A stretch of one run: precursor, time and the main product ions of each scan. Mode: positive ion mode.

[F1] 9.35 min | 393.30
393.21|999
170.92|196
168.92|193
149.02|191
179.00|159
178.95|157
256.90|156
134.96|148
393.29|117
316.90|114

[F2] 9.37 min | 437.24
437.24|999
162.97|108
152.95|92
137.92|68
247.93|67
170.96|66
67.02|63
216.86|62
256.90|61
158.09|59

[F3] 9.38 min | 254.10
134.96|999
152.97|228
132.96|195
133.96|156
93.71|117
178.94|112
213.93|111
196.96|100
172.10|98
179.90|94

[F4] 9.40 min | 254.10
134.96|999
176.91|219
178.95|206
172.10|154
194.92|129
152.97|126
132.96|104
155.03|93
100.92|89
186.93|86

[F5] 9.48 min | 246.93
153.89|999
168.92|752
171.91|657
186.93|406
170.92|297
188.93|269
123.00|225
154.07|170
155.89|164
150.95|143

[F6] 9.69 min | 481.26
481.26|999
110.07|148
140.09|124
311.50|121
313.89|121
214.12|120
292.93|115
389.81|113
278.55|112
458.27|110

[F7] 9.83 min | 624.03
622.03|999
540.00|146
477.99|76
558.01|62
475.99|58

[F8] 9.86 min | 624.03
622.03|999
540.01|173
475.99|62
558.02|57
477.99|54
455.99|42

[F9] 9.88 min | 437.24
437.23|999
170.96|130
152.95|122
331.01|112
240.91|110
359.25|108
60.42|102
334.48|91
137.10|87
271.97|87

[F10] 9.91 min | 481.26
481.26|999
241.90|161
334.99|128
112.06|116
134.96|113
278.93|113
281.18|111
141.13|110
183.03|108
319.94|108

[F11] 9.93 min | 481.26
481.26|999
172.10|118
326.97|118
479.25|105
273.83|103
451.84|103
262.14|102
240.30|99
270.57|97
179.63|96

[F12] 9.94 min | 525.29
525.29|999
230.96|147
152.94|136
257.14|116
294.88|108
245.11|106
222.45|102
525.35|98
313.20|89
291.21|86

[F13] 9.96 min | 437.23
437.23|999
152.95|162
213.52|156
120.99|151
154.70|151
162.97|138
329.00|123
237.03|120
327.53|120
195.00|117

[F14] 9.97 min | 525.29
525.29|999
91.62|122
494.09|117
401.25|102
342.57|96
265.98|95
234.93|93
235.07|91
277.94|88
313.22|88

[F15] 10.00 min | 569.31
569.31|999
274.52|117
338.10|114
370.21|108
165.46|103
374.15|103
162.98|100
289.08|97
469.03|95
207.07|93

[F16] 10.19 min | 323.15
323.15|999
251.13|598
209.40|113
137.99|108
149.09|105
253.45|105
286.13|99
105.07|97
158.98|97
164.97|97

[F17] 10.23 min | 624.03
622.03|999
540.01|148
477.99|65
558.02|54
393.97|47
624.03|42

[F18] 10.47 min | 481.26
481.26|999
479.26|106
172.10|95
252.14|84
254.11|81
183.61|75
184.89|72
437.76|70
56.44|67
186.90|66

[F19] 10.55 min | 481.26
481.26|999
118.95|102
394.99|87
258.27|80
217.07|79
130.08|78
172.10|78
192.93|78
275.01|78
254.10|76

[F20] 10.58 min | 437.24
437.24|999
157.08|90
89.62|75
192.03|71
390.22|71
344.73|67
334.16|65
158.96|62
163.00|62
174.10|62

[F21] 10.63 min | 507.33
507.33|999
240.08|136
143.06|118
133.07|113
421.22|113
304.11|105
437.24|102
140.08|99
212.03|99
308.27|99

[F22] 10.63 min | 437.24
437.24|999
437.19|149
184.89|144
435.32|136
271.13|95
240.09|93
130.09|88
158.95|88
264.92|88
135.00|87

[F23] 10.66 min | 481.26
481.26|999
345.23|129
344.23|116
479.33|97
184.89|91
263.14|90
358.13|88
254.11|80
109.10|78
91.27|75

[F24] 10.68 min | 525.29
525.29|999
522.60|119
128.07|106
523.60|106
132.65|94
184.89|88
256.27|85
158.08|79
309.91|73
445.38|73

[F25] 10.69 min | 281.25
149.02|999
150.03|173
107.09|137
100.30|85
97.10|79
101.06|77
123.11|77
135.10|77
148.01|76
154.95|76

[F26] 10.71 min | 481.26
481.26|999
172.10|127
343.23|87
191.96|84
188.89|79
478.30|77
481.36|77
119.98|73
471.36|72
479.31|72

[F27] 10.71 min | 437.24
437.24|999
247.13|129
435.60|123
55.12|101
373.21|95
268.16|94
206.99|91
199.96|90
249.44|88
158.95|84

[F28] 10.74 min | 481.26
481.26|999
255.23|71
182.10|69
414.12|69
292.81|68
417.96|66
255.21|63
322.50|63
278.93|62
299.20|62

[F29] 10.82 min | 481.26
481.26|999
481.33|126
291.16|85
164.21|77
479.43|76
254.11|70
343.22|70
481.20|70
312.05|69
234.14|68

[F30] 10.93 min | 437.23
437.23|999
168.95|73
98.92|66
414.05|63
268.13|60
435.22|57
180.18|55
271.86|55
276.99|54
109.10|53

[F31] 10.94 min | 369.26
369.26|999
95.09|160
369.43|118
234.88|104
345.23|101
303.13|94
63.99|91
129.06|91
180.19|89
139.07|86

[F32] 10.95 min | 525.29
525.29|999
522.60|226
523.60|179
525.36|111
184.89|97
172.10|81
511.62|79
525.42|78
523.38|73
202.95|71

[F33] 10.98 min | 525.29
525.29|999
522.59|398
184.89|157
195.07|93
522.51|87
207.91|83
342.36|83
109.10|81
491.66|81
149.13|78

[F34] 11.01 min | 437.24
437.24|999
179.18|106
184.89|97
129.12|87
437.53|87
341.03|86
207.18|78
359.27|77
435.30|76
247.06|75

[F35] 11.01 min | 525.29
525.29|999
523.60|259
522.60|232
184.89|226
252.87|154
185.13|108
165.17|106
523.27|106
525.43|98
121.28|96

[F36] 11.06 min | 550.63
550.62|999
298.34|116
548.39|101
332.26|91
548.61|87
199.09|85
237.25|85
299.35|85
182.26|82
328.24|81

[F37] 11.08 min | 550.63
550.63|999
184.88|220
550.71|158
158.09|130
172.09|95
532.97|91
544.66|90
489.68|83
296.33|80
341.20|80

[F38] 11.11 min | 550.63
550.63|999
184.89|266
413.27|160
550.70|153
481.27|150
282.30|121
93.07|115
548.37|113
297.06|107
142.05|104

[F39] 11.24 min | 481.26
481.26|999
184.89|108
167.01|74
468.23|70
181.08|69
312.14|69
275.90|68
264.22|66
186.90|65
352.98|61

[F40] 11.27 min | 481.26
481.26|999
184.89|195
172.10|122
95.08|96
272.98|96
249.18|94
273.87|87
417.11|87
93.28|84
172.97|79

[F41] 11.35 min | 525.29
525.29|999
523.60|130
522.60|103
101.40|68
366.98|66
258.94|62
521.12|62
92.87|61
244.01|61
380.53|59

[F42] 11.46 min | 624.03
622.03|999
540.01|151
477.99|77
558.01|74
624.04|67
393.97|67
331.96|48

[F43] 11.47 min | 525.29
525.29|999
184.89|152
522.81|88
394.30|84
525.44|84
466.81|83
217.09|82
523.61|81
319.02|77
463.00|77

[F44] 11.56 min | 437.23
437.23|999
330.10|114
189.02|101
143.93|100
152.95|100
300.33|97
210.03|96
233.91|86
153.84|84
421.84|80

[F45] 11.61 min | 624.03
622.03|999
540.00|138
558.01|65
477.99|49
393.97|44

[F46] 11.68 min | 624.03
622.03|999
540.01|136
558.01|63
477.99|43

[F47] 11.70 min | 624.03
622.03|999
540.01|204
477.99|90
558.02|61
455.98|52

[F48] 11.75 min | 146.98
121.97|999
131.96|551
123.97|538
105.95|529
103.96|470
133.96|441
116.91|228
134.93|112
119.92|88
92.23|87

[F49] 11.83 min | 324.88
134.96|999
178.95|289
150.95|257
170.87|255
206.89|228
225.90|204
208.89|202
200.87|200
144.95|198
152.97|186

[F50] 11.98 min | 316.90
162.97|999
180.98|423
214.91|133
240.08|107
236.83|90
178.91|85
212.90|81
150.95|77
180.91|73
203.07|67

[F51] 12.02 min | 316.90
162.97|999
180.99|356
198.99|156
134.98|68
152.96|60
118.94|55
230.92|50
196.89|47
241.00|43
176.91|42

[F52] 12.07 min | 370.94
214.92|999
134.96|794
232.92|779
250.94|463
178.94|355
158.93|289
204.93|280
306.49|280
297.49|269
156.89|260

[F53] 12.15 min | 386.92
230.89|999
162.97|948
248.90|804
174.90|638
136.98|551
266.91|530
156.89|366
180.99|337
202.90|302
192.91|271

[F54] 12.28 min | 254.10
134.96|999
178.95|298
176.91|177
152.97|161
178.91|153
140.92|105
158.95|93
196.96|87
161.89|85
162.97|82

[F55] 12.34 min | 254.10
134.96|999
132.96|262
176.91|258
161.89|195
150.95|174
151.97|143
194.92|142
133.96|117
172.10|106
178.94|105

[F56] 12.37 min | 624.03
622.03|999
540.01|152
477.99|61

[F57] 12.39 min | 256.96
134.96|999
178.91|211
152.97|199
136.95|170
133.96|142
101.95|136
178.95|125
150.95|118
135.96|110
179.97|108

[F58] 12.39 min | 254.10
134.96|999
150.95|232
152.97|216
178.95|194
132.96|181
163.88|120
179.90|100
196.96|98
134.92|94
178.91|85

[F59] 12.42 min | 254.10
134.96|999
178.95|314
152.97|292
178.91|265
132.94|242
158.95|233
132.96|231
172.10|230
150.95|198
179.90|175

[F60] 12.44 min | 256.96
134.96|999
178.95|176
152.97|161
150.95|160
136.95|150
163.89|149
178.91|99
161.89|97
132.96|96
176.91|92

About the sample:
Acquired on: maXis
Study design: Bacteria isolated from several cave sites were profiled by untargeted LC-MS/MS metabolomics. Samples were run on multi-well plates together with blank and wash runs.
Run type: blank
Dataset: Cave Bacteria Metabolic Profiling
Tags: Cave Bacteria
Accession: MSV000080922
